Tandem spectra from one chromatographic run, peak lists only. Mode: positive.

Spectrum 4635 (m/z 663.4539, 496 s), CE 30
picco 495.2660: 100; picco 439.2033: 48; picco 551.3286: 12; picco 383.1407: 10; picco 57.0706: 3; picco 327.0779: 1

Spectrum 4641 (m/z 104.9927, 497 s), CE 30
picco 61.0848: 100; picco 60.0816: 56; picco 54.9727: 48

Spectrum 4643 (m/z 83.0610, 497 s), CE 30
picco 83.0610: 100; picco 56.0502: 5; picco 55.0549: 1

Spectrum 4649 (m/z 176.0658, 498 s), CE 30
picco 176.0660: 100; picco 117.0549: 2; picco 87.0446: 2; picco 135.0032: 1; picco 118.0866: 1

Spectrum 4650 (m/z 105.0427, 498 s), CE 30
picco 61.0849: 100; picco 60.0816: 75; picco 83.0200: 48; picco 52.0450: 42; picco 52.9081: 40; picco 84.8978: 33

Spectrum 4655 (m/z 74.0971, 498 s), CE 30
picco 74.0971: 100; picco 56.0502: 3; picco 57.0342: 2; picco 57.0454: 2; picco 59.0737: 1; picco 58.0659: 1

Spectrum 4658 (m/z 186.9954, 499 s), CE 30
picco 104.9928: 100

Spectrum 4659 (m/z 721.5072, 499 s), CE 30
picco 59.0612: 100

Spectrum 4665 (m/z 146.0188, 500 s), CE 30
picco 84.0814: 100; picco 128.1071: 84; picco 110.0968: 39; picco 56.0692: 23

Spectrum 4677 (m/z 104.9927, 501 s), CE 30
picco 61.0849: 100; picco 60.0814: 96; picco 92.9450: 53

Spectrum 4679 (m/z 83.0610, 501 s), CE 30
picco 83.0610: 100; picco 56.0502: 4; picco 55.0550: 1

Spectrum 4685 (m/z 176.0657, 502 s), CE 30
picco 176.0659: 100; picco 117.0548: 1; picco 87.0446: 1

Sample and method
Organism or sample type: Mus musculus
Instrument: Thermo Q Exactive HF-X Orbitrap
Sample: extract: acetonitrile/methanol/water 4/4/2; material: Liver; treatment: fed (control); genotype: wild type; method: HILIC positive mode; chromatography: HILIC; Merck ZIC-HILIC (2.1x100 mm, 3.5 μm)
Data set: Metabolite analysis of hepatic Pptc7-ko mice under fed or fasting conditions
